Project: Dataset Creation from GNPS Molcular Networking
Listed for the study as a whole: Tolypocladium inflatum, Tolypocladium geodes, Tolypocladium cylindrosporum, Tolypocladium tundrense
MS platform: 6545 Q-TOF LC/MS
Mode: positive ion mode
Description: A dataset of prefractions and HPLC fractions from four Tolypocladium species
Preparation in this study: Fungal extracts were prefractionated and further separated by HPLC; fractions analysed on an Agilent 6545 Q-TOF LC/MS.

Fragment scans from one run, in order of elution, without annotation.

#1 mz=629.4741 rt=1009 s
x = [83.0606,121.0998,265.0865,309.1388,327.3072,349.2348,350.2341,353.2299,519.3878,629.4739];
y = [24,24,9,13,9,100,19,10,16,72];

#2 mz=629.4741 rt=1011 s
x = [177.1271,223.2071,316.1505,349.2347,373.1035,390.2724,421.1850,431.3642,613.4271,629.4743];
y = [4,2,5,21,2,2,7,3,2,100];

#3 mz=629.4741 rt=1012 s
x = [59.0481,267.1706,349.2346,440.3653,515.4773,569.3507,613.4221,629.4734];
y = [3,3,22,2,4,1,3,100];

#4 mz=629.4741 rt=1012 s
x = [69.0689,82.0723,85.0620,85.0992,104.0769,349.2338,350.2401,351.2440,400.1164,629.4695];
y = [11,27,25,10,19,100,16,12,12,35];

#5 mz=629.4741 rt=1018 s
x = [69.0697,269.2460,337.2325,349.2320,349.8111,350.2373,375.2076,416.6671,585.5279,629.4740];
y = [16,15,21,100,12,16,18,5,15,57];

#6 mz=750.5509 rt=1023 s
x = [71.0865,145.0645,266.1573,281.2469,320.2489,327.1959,417.1786,579.3521,705.4979,750.5469];
y = [8,11,3,6,7,8,5,4,4,100];

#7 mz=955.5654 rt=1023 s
x = [943.1777,955.5681];
y = [3,100];

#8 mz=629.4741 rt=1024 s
x = [124.0848,133.0831,277.2147,277.2346,372.1042,491.3159,535.4506,599.4167,614.3200,629.4762];
y = [2,2,6,2,6,11,3,7,2,100];

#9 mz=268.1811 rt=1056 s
x = [85.0994,94.0757,124.0889,159.0769,183.1125,211.0836,213.1277,253.1567,254.1578,268.1823];
y = [26,31,51,39,28,32,27,49,33,100];

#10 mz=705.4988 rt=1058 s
x = [249.1688,288.1606,327.0751,453.2169,472.2453,565.3352,579.3524,595.4122,663.4437,705.4960];
y = [7,7,10,30,5,12,16,5,3,100];

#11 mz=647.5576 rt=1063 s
x = [59.0483,307.2243,591.3493,592.3638,602.5742,611.4431,647.5552];
y = [21,9,7,6,12,4,100];

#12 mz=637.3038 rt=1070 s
x = [89.0586,189.1657,247.1441,283.2653,312.2947,337.0225,354.2971,392.9749,581.2447,582.2444];
y = [26,29,31,42,83,44,24,46,100,27];

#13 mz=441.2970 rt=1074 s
x = [143.0833,314.1395,316.1566,323.2689,398.2542,425.3447,441.3012];
y = [82,63,26,69,95,13,100];

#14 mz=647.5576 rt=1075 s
x = [149.0919,251.1642,265.1548,272.2441,591.3635,647.5535];
y = [11,9,4,7,3,100];

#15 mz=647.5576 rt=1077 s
x = [133.0834,136.0872,307.2319,592.3635,593.2328,643.6366,647.5563];
y = [24,14,10,2,6,10,100];

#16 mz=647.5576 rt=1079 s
x = [69.0696,153.1116,166.1550,169.1124,181.1036,205.1922,309.1273,362.1576,475.2177,494.4762];
y = [19,12,61,52,24,100,14,6,14,20];

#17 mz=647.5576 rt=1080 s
x = [117.0900,159.1343,159.1499,192.1647,261.2128,284.2678,513.5079,534.3425,647.5535];
y = [15,14,4,2,3,5,5,3,100];

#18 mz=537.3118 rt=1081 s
x = [60.0563,81.0300,97.0993,251.1782,300.3075,310.3088,371.2538,409.1777,467.2347,537.3108];
y = [29,58,38,57,48,66,88,78,79,100];

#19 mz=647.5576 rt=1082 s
x = [133.0840,187.1123,256.1724,535.3130,591.3540,592.3473,647.5544];
y = [20,19,13,9,15,6,100];

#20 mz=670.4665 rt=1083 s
x = [111.0450,119.0842,135.0784,406.3129,415.2502,530.3165,637.4409,653.4396,654.4414,655.4316];
y = [17,100,20,17,29,16,18,79,77,39];

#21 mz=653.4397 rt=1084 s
x = [97.0279,119.0851,120.0900,221.0813,256.2648,383.2409,449.3025,637.3040,638.3057,653.4337];
y = [8,100,5,5,5,15,11,5,7,12];

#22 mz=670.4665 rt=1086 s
x = [71.0828,79.0529,81.0333,83.0481,119.0850,120.0868,135.0801,211.1439,320.0662,325.1341];
y = [6,12,5,17,100,17,10,7,7,10];

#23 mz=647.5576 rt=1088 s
x = [55.0562,57.0685,133.0839,275.1564,291.2122,435.2213,450.3545,476.3081,547.3529,647.5606];
y = [7,24,15,7,15,14,18,12,8,100];

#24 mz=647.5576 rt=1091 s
x = [113.1068,158.9836,221.1512,302.2751,315.1875,339.2893,397.2442,551.3786,618.4495,647.5557];
y = [7,12,16,14,19,6,13,7,9,100];

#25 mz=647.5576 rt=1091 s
x = [89.0589,103.0748,133.0852,149.0541,189.0702,190.1189,217.1921,303.0659,337.2473,450.3630];
y = [100,17,35,51,32,84,31,6,32,31];

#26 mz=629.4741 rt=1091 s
x = [69.0684,89.0583,117.0914,284.1822,349.2330,421.0199,564.8151,584.1970,629.4738];
y = [21,28,14,11,18,3,7,4,100];

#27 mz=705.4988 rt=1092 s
x = [71.0856,85.0994,111.1154,319.0925,327.0782,328.0804,453.2193,579.3528,580.3622,705.4943];
y = [55,14,19,15,55,35,100,48,23,22];

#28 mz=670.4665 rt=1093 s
x = [119.0849,120.0885,353.1014,385.2962,399.2274,458.2370,517.2581,517.3469,653.4451,654.4437];
y = [100,46,18,19,19,10,12,26,31,49];

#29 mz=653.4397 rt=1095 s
x = [97.0281,119.0855,120.0912,287.1813,297.2811,326.3453,383.2398,483.0759,638.5557,653.4434];
y = [10,100,14,17,17,11,12,14,15,34];

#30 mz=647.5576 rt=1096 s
x = [123.1153,275.2036,296.1483,342.3067,404.1857,568.4398,580.5924,580.6572,647.5579];
y = [16,8,8,5,3,5,27,1,100];

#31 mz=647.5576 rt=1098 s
x = [102.1269,459.3159,549.3493,605.3288,632.3528,647.5577];
y = [23,4,10,17,5,100];

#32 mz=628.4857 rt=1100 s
x = [57.0349,89.0613,109.1011,133.0854,134.0912,178.9085,189.1610,222.1357,224.9324,625.4437];
y = [34,51,80,73,27,25,62,55,55,100];

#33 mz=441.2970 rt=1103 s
x = [58.0650,122.1033,283.1328,327.1439,340.7336,441.2935];
y = [8,5,17,12,7,100];

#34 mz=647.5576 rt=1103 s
x = [133.0843,137.0556,137.1343,145.0716,238.1321,469.6511,559.7812,647.5607];
y = [23,33,6,19,7,21,29,100];

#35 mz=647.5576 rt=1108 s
x = [86.1025,89.0590,177.1097,195.0950,329.1656,344.1989,435.1253,450.3545,549.8769,647.5546];
y = [18,7,13,9,16,11,19,7,22,100];

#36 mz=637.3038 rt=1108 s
x = [59.0501,84.0509,200.1029,318.2302,337.0226,393.0796,475.9680,525.1816,581.2452,582.2370];
y = [38,42,58,36,100,43,33,51,50,41];

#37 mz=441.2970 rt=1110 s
x = [85.1026,91.0635,100.0738,163.1478,191.1783,241.1436,325.2483,409.3018,409.3242,441.2916];
y = [19,36,24,16,29,32,29,13,27,100];

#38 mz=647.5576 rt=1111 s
x = [71.0852,293.2496,334.2594,341.3037,343.9932,533.2657,647.5530];
y = [30,12,13,6,10,20,100];

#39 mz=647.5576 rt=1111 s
x = [57.0346,59.0477,71.0475,71.0827,81.0705,121.0999,281.1402,319.2197,576.6118,615.2814];
y = [41,100,30,53,35,65,24,57,55,19];

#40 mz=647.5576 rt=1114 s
x = [187.1430,393.3192,423.1706,510.0517,604.2916,644.4877,647.5536];
y = [15,2,9,2,4,4,100];

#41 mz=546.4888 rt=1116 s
x = [56.0506,69.0696,123.0800,252.2288,259.2399,276.2666,483.4726,498.5197,529.4820,546.4904];
y = [32,88,21,37,40,37,21,24,38,100];

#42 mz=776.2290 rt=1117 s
x = [73.0463,74.0454,148.0631,266.9940,281.0498,282.0466,341.0159,355.0672,356.0672,357.0676];
y = [39,31,29,30,100,38,43,67,80,31];

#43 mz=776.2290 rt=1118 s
x = [73.0472,223.0623,266.9999,268.0000,281.0503,282.0529,341.0158,355.0705,363.1766,415.0306];
y = [94,29,55,44,35,26,71,100,31,29];

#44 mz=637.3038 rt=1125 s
x = [117.0907,488.8028,525.1677,526.1766,581.2446,583.2397,593.3651,597.3555,621.3051,637.3042];
y = [30,20,26,28,44,28,17,36,18,100];

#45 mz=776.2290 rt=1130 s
x = [281.0510,297.0811,319.7269,355.0680,371.0995,372.1025,429.0863,431.0869,445.1199,505.0988];
y = [100,44,38,51,46,38,60,34,65,46];

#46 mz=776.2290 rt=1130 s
x = [73.0462,207.0301,266.9994,281.0502,284.0461,327.9681,343.0179,355.0696,357.0635,415.0307];
y = [67,26,52,58,20,24,20,100,53,39];

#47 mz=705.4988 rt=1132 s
x = [71.0839,227.1444,326.3024,424.3612,579.3582,580.3584,581.3671,632.0193,666.4803,705.4941];
y = [16,9,14,11,20,16,15,12,12,100];

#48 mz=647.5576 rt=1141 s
x = [177.1098,304.9746,441.2443,538.2914,569.3165,591.2292,601.3455,647.5565];
y = [48,13,52,36,18,17,20,100];

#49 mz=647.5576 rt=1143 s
x = [131.0831,205.1403,234.1528,280.2341,477.3589,481.2592,602.1895,605.2733,644.1436,647.5535];
y = [32,19,8,10,8,5,7,8,6,100];

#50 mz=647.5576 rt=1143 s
x = [83.0598,111.1182,138.0882,321.0880,340.0656,341.3038,357.1969,364.2887,498.2416];
y = [18,5,30,39,100,56,73,38,8];

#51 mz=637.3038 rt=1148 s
x = [57.0702,110.0586,140.0112,147.1177,247.0731,268.1548,275.1253,283.2625,372.1372,375.1340];
y = [100,56,32,44,27,39,27,50,27,32];

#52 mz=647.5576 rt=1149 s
x = [207.0330,307.2275,389.1881,447.2071,484.3741,647.5549];
y = [8,9,4,5,7,100];

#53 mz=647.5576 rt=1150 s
x = [123.9413,135.1168,308.2607,411.2517,429.0926,517.3845,594.3734,647.5572];
y = [11,17,11,13,8,2,9,100];

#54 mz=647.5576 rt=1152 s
x = [347.2874,378.7070,501.4320,537.3099,548.6298,554.3755,589.5151,608.7803,630.5728,647.5524];
y = [9,50,10,15,4,23,21,13,16,100];

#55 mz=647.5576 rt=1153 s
x = [141.1100,332.2610,347.1246,470.6836,512.6842,602.3437,632.5037,647.5569];
y = [14,5,5,14,7,16,7,100];

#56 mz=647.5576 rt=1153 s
x = [59.0607,109.0631,149.1311,154.0850,264.8486,340.3544,341.3052,482.2516,537.3101,565.2455];
y = [88,57,62,61,36,49,48,100,56,54];

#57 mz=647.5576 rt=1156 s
x = [59.0480,87.0442,121.0620,393.3254,410.3571,450.3599,513.5974,608.3107,632.6072,647.5561];
y = [24,18,5,14,20,9,11,5,9,100];

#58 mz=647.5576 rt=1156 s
x = [74.0967,117.0682,121.0527,224.1168,347.1735,363.1757,405.1743,647.5557];
y = [100,40,26,47,45,13,47,50];

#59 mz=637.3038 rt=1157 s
x = [111.1175,371.0466,432.8615,530.3311,569.0756,581.2372,582.2361,583.2464,620.3622,637.3047];
y = [44,21,5,9,15,75,27,18,5,100];

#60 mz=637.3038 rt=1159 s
x = [89.0599,119.0478,133.0998,263.2345,312.2570,328.1743,337.0193,581.2442,582.2410,637.3044];
y = [38,21,27,23,32,15,33,100,21,100];

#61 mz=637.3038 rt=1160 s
x = [284.1588,426.3131,506.3623,581.2384,611.3228,620.5917,637.3038];
y = [31,8,18,60,4,15,100];

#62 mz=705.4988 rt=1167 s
x = [99.0819,211.0927,214.2542,328.0732,426.3031,500.3347,579.3552,580.3566,639.9256,705.4941];
y = [10,9,8,12,9,8,32,23,26,100];

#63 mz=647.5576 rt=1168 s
x = [159.0984,444.3850,450.3620,530.8055,647.5548];
y = [4,4,8,7,100];

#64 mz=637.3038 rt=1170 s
x = [117.0884,173.0813,337.0295,365.2449,421.2506,525.1750,581.2423,581.5117,583.2476,637.2999];
y = [24,25,45,15,25,33,92,7,5,100];

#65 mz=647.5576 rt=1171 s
x = [282.2772,293.2469,339.1938,360.3400,457.3748,647.5569];
y = [8,24,11,12,12,100];

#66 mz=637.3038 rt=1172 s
x = [69.0324,189.1609,219.0767,267.1336,337.1995,476.9996,581.2386,582.2502,603.5328,637.3069];
y = [18,19,27,27,22,16,100,31,21,75];

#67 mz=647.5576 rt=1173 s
x = [177.1096,199.0948,435.2491,437.2285,550.4465,597.1645,647.5565];
y = [7,4,13,6,2,1,100];

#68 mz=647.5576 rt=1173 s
x = [156.0758,163.0680,176.0909,189.1640];
y = [62,100,84,85];

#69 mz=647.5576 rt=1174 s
x = [175.1358,275.1624,464.8339,555.3552,602.2147,633.4199,647.5584];
y = [13,15,31,12,20,17,100];

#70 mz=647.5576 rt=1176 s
x = [327.0178,443.9186,467.8306,647.5583];
y = [13,7,46,100];

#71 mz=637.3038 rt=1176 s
x = [151.0975,193.1229,222.1402,277.1383,442.3029,518.2557,525.1693,581.2415,619.5908,637.3014];
y = [22,32,59,22,21,20,23,74,11,100];

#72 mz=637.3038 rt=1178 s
x = [165.1287,188.1065,227.0501,337.0267,338.0247,354.3714,393.0814,469.1113,581.2363,620.3517];
y = [67,77,23,54,18,33,49,54,100,18];

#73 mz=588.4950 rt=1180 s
x = [286.2224,394.3398,415.1779,481.3914,556.4553,588.4957];
y = [7,8,7,10,11,100];

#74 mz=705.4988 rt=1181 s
x = [161.1163,430.0897,445.1133,453.2191,502.8344,527.7282,563.5515,580.3651,677.2528,705.4995];
y = [16,15,8,11,10,7,8,13,1,100];

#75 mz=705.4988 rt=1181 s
x = [57.0687,71.0855,85.0997,266.0159,295.1525,315.1179,327.0763,453.2164,579.3624,580.3594];
y = [23,100,12,22,14,21,42,91,22,45];

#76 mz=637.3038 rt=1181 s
x = [57.0710,88.0741,102.0905,187.0995,211.1084,311.2881,337.0240,393.0835,394.0847,582.2432];
y = [86,48,100,36,64,58,82,85,42,38];

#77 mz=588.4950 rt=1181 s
x = [133.0854,237.1576,294.2127,366.0320,549.9631,588.4908];
y = [19,10,7,9,5,100];

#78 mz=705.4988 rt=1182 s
x = [72.0913,103.0749,174.9618,356.0653,494.3838,517.3965,570.9763,579.3524,691.5164,705.4962];
y = [8,3,7,3,5,6,7,19,4,100];

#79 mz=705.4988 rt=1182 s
x = [72.0867,188.1588,251.1422,285.8158,327.0767,328.0747,453.2165,579.3596,580.3638,705.5020];
y = [21,21,18,17,100,25,52,60,52,23];

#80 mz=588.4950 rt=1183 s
x = [121.1021,163.1510,187.0972,208.1112,393.3382,397.3334,403.2341,552.7319,588.4928];
y = [7,16,6,5,12,9,12,15,100];

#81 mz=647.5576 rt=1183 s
x = [60.0443,89.0586,115.0750,207.1186,340.3606,564.6480,594.3382,647.5538];
y = [16,9,7,12,8,6,13,100];

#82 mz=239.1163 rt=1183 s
x = [51.9404,94.0633,103.0513,118.0629,143.0699,147.0671,183.0645,184.1111,198.0704,224.0936];
y = [19,100,74,59,51,68,24,73,42,31];

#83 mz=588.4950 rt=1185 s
x = [293.2177,393.3351,512.6764,532.3593,588.4918];
y = [3,18,5,6,100];

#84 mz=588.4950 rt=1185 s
x = [81.0706,95.0841,227.1276,293.2035,310.2159,322.2527,323.2639,391.1169,400.2461,588.4904];
y = [22,21,30,16,10,100,8,8,11,33];

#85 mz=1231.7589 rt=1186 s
x = [894.8886,1033.5337,1214.3004,1231.7615];
y = [10,6,9,100];

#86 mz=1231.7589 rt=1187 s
x = [80.0492,369.2013,591.4496,703.4140,749.4286,903.6353,1175.6820,1231.7607];
y = [42,63,16,8,8,50,5,100];

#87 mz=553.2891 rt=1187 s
x = [71.0857,73.0642,292.9946,328.2942,343.0531,367.1346,413.1297,483.2147,507.2527,553.2914];
y = [22,17,27,20,30,25,43,81,29,100];

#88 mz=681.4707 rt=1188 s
x = [119.0846,120.0865,133.0641,184.0721,386.2127,547.3930,548.4020,681.4728];
y = [100,6,22,7,16,10,4,12];

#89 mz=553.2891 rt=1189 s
x = [113.0575,250.0174,388.3020,413.1349,483.2086,483.7400,484.2133,486.2042,511.4191,553.2880];
y = [3,3,4,15,45,4,20,4,12,100];

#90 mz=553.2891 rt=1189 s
x = [57.0321,71.0851,117.0900,121.0644,135.1156,146.1025,154.9711,225.0504,231.0070,343.0556];
y = [52,73,65,65,48,41,100,77,39,63];

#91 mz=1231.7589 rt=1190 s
x = [886.5041,959.5768,1114.8383,1176.7069,1231.7567];
y = [7,3,10,3,100];

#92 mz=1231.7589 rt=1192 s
x = [1165.0063,1231.7520];
y = [5,100];

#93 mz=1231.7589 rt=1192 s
x = [155.0700,219.1714,459.2417,719.4076,733.8423,1092.5933,1231.7638];
y = [13,40,13,8,2,15,100];

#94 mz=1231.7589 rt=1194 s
x = [954.5886,1187.8383,1231.7635];
y = [11,17,100];

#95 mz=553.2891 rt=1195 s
x = [71.0856,155.9733,182.1860,196.1337,252.2286,389.1649,413.1319,483.2082,484.2073,553.2886];
y = [18,8,9,7,13,16,14,42,14,100];

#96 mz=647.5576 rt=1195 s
x = [64.9764,139.1109,280.2625,313.1736,631.5496,647.5565];
y = [21,50,54,40,7,100];

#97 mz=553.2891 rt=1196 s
x = [69.0680,71.0850,100.0842,319.0934,413.1310,444.3453,483.2112,484.2094,537.3765,553.2888];
y = [30,43,22,16,34,28,36,32,17,100];

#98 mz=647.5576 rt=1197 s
x = [59.0590,167.1180,197.0756,319.1107,412.3136,531.5173,631.3056,647.5595];
y = [36,12,4,19,16,7,22,100];

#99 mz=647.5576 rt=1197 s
x = [69.0681,149.1338,196.1102,268.8206,276.1768,319.2242,363.1625,405.1861,410.2678,481.2135];
y = [100,34,76,22,30,18,19,11,18,14];

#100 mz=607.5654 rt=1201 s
x = [69.0699,191.1781,279.9207,297.0825,301.2102,366.2152,384.2286,520.4242,563.5520,607.5665];
y = [6,19,17,8,14,5,33,10,5,100];

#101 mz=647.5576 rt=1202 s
x = [117.0907,185.1127,301.1763,450.3560,467.8297,563.9232,647.5604];
y = [57,48,19,14,10,8,100];

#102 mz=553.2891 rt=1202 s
x = [205.1224,315.2893,319.0870,343.0522,413.1335,483.2074,483.3045,485.2086,551.3925,553.2869];
y = [7,8,26,15,14,80,9,14,13,100];

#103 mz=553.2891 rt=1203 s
x = [71.0858,122.1454,300.2891,413.1272,479.2743,483.2094,485.2092,509.8641,538.2304,553.2891];
y = [23,11,12,21,29,53,14,19,10,100];

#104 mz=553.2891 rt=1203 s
x = [67.0525,87.0442,161.1307,199.1452,225.0495,249.0145,283.2639,343.0556,344.0575,413.1299];
y = [20,23,13,29,26,40,32,100,33,39];

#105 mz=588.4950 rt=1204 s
x = [139.0745,281.2008,323.2560,394.3398,505.2756,543.3686,588.4945];
y = [85,30,35,15,22,45,100];

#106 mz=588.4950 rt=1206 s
x = [197.0804,239.1386,329.3033,366.8542,424.2990,498.4282,532.4239,588.4910];
y = [28,18,9,12,5,8,13,100];

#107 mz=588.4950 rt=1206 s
x = [56.0509,109.0995,111.0419,117.9572,161.1299,205.1611,216.0698,304.7744,415.2012,571.4836];
y = [56,100,84,56,22,58,41,41,29,48];

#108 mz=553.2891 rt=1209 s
x = [117.0898,249.2191,261.1613,282.2740,300.2874,343.0552,451.2063,483.2089,484.2137,553.2880];
y = [41,24,25,30,27,68,39,81,16,100];

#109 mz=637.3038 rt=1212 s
x = [83.0474,177.1616,322.2260,322.2596,479.3096,580.3307,581.2373,582.2421,622.5580,637.3065];
y = [12,20,34,5,13,9,100,27,5,98];

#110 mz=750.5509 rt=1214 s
x = [99.0778,115.0758,115.1099,327.0750,390.7657,420.2079,523.2605,705.5027,706.5051,734.5485];
y = [25,28,40,16,5,20,15,100,30,7];

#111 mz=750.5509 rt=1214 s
x = [59.0482,71.0828,85.0993,175.1324,201.0863,368.2523,455.2236,540.3804,705.4971,706.5055];
y = [71,57,64,93,49,68,94,44,100,72];

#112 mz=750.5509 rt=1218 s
x = [69.0439,101.0970,114.0903,296.3380,332.9120,393.2012,579.3589,705.5036,706.4973,732.4323];
y = [68,28,35,41,31,55,27,100,94,37];

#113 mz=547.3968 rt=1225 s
x = [81.0687,111.1166,117.9605,119.0880,125.0935,125.1083,130.0577,175.1496,249.2555,377.1563];
y = [99,100,36,80,47,28,36,23,47,50];

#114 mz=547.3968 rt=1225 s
x = [71.0868,99.0436,107.0849,110.1048,111.0780,123.1129,135.0795,171.1131,268.2737,522.2684];
y = [77,54,55,27,27,32,100,41,39,26];

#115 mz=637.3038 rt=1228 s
x = [99.0793,132.0738,244.1216,280.1599,525.1768,548.4318,552.0249,581.2378,582.2418,637.3026];
y = [19,30,58,14,32,11,12,100,29,85];

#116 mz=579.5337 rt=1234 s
x = [115.0751,147.0668,150.1378,167.1444,239.2383,283.2625,300.2316,461.2398,537.3098,579.5295];
y = [20,25,19,17,23,23,17,31,37,100];

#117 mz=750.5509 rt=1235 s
x = [72.0793,239.1245,283.0457,340.3546,448.1138,579.3647,705.5013,706.5038,707.4995,750.5599];
y = [18,20,38,34,19,33,93,100,59,44];

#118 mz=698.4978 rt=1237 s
x = [119.0845,120.0893,127.0376,207.1362,215.1614,413.3327,417.2353,561.3772,681.4745,682.4738];
y = [100,7,7,11,7,14,10,9,56,38];
